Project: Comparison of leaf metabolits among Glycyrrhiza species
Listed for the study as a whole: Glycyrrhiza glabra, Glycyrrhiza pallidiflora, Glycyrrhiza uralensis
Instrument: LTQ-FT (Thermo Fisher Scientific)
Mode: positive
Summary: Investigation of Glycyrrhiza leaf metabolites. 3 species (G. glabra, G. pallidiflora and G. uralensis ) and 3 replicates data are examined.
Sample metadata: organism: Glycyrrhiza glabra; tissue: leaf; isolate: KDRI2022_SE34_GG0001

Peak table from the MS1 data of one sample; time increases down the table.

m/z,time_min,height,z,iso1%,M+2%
308.574,32.41,3.9e4,-,-,-
595.199,32.41,3.3e4,-,-,-
1208.299,32.41,3.3e4,2,157,-
449.108,32.43,1.2e5,1,26,-
297.574,32.43,4.9e4,-,-,-
298.078,32.46,1.4e5,-,-,-
287.055,32.46,1.4e5,-,-,-
297.581,32.46,1.0e5,-,-,-
298.085,32.46,8.4e4,-,-,-
309.998,32.46,4.6e4,-,-,-
594.664,32.46,3.6e4,-,-,-
261.112,32.48,6.7e4,-,-,-
298.074,32.48,5.0e4,-,-,-
298.088,32.48,4.8e4,-,-,-
446.150,32.48,4.2e4,-,-,-
437.144,32.48,4.0e4,-,-,-
1017.325,32.53,4.7e4,1,57,-
261.113,32.53,3.4e4,-,-,-
440.179,32.55,8.7e4,1,17,-
1039.308,32.55,8.4e4,1,63,-
862.351,32.55,7.2e4,1,42,-
528.139,32.55,6.2e4,2,51,-
825.220,32.55,4.5e4,2,93,-
867.306,32.55,3.9e4,-,-,-
665.172,32.55,3.2e4,-,-,-
445.142,32.55,2.6e4,-,-,-
435.129,32.58,1.3e5,1,18,24
772.303,32.58,6.3e4,-,-,-
755.277,32.58,2.9e4,1,63,-
271.188,32.58,2.8e4,-,-,-
380.032,32.60,6.2e4,-,-,-
308.001,32.60,5.5e4,-,-,-
787.194,32.60,5.0e4,-,-,-
459.126,32.60,3.3e4,-,-,-
342.589,32.63,7.0e4,-,-,-
1279.358,32.63,6.4e4,1,62,-
309.998,32.63,4.2e4,-,-,-
659.155,32.63,3.6e4,-,-,-
235.181,32.68,1.3e5,-,-,-
342.584,32.68,4.0e4,-,-,-
707.147,32.71,1.3e5,1,25,8
342.597,32.71,8.5e4,2,37,-
704.172,32.71,8.3e4,2,70,-
1386.415,32.71,7.8e4,1,84,38
343.092,32.71,3.9e4,-,-,-
312.581,32.71,3.8e4,-,-,-
667.188,32.71,3.7e4,-,-,-
1391.371,32.73,1.0e5,1,70,27
707.168,32.73,9.8e4,1,31,10
228.395,32.73,6.8e4,-,-,-
342.603,32.73,6.1e4,-,-,-
228.403,32.73,4.6e4,-,-,-
342.586,32.73,3.9e4,2,25,-
649.177,32.73,3.2e4,-,-,-
353.581,32.73,3.2e4,-,-,-
535.109,32.76,4.2e4,-,-,-
410.181,32.76,3.1e4,-,-,-
1046.268,32.76,3.0e4,2,123,-
382.589,32.78,3.9e4,-,-,-
438.234,32.78,3.0e4,-,-,-
1309.368,32.81,6.7e4,1,71,33
674.161,32.81,3.9e4,2,60,-
417.173,32.83,3.1e4,-,-,-
412.218,32.83,2.9e4,-,-,-
352.578,32.83,2.9e4,-,-,-
1235.294,32.83,2.7e4,-,-,-
312.581,32.86,1.4e5,-,-,-
312.589,32.86,1.2e5,-,-,-
647.131,32.86,7.7e4,1,24,-
1271.329,32.86,6.2e4,1,75,-
312.592,32.86,5.7e4,-,-,-
644.150,32.86,4.9e4,2,62,-
208.389,32.86,4.7e4,-,-,-
543.184,32.86,4.4e4,-,-,-
1249.348,32.86,4.3e4,1,42,-
308.002,32.86,3.9e4,-,-,-
479.119,32.86,3.8e4,-,-,-
208.395,32.86,3.8e4,-,-,-
388.161,32.86,3.7e4,-,-,-
538.229,32.86,3.1e4,-,-,-
573.086,32.89,1.2e5,1,21,-
551.083,32.89,5.8e4,1,35,-
1197.256,32.89,5.3e4,1,50,-
1175.273,32.89,5.1e4,1,63,-
625.132,32.89,4.0e4,-,-,-
919.252,32.89,3.9e4,1,44,-
551.095,32.89,3.2e4,1,50,-
810.400,32.89,2.6e4,-,-,-
628.261,32.92,2.7e4,1,38,-
440.189,32.92,2.6e4,1,23,-
655.188,32.95,4.8e4,1,37,-
633.216,32.95,2.9e4,-,-,-
271.188,32.95,2.6e4,-,-,-
235.181,32.97,1.2e5,-,-,-
591.169,32.97,8.9e4,1,25,-
569.165,32.97,5.3e4,1,22,-
632.228,32.97,3.4e4,1,34,-
445.147,33.00,1.2e5,1,27,-
423.165,33.00,8.8e4,-,-,-
827.262,33.00,5.0e4,1,45,-
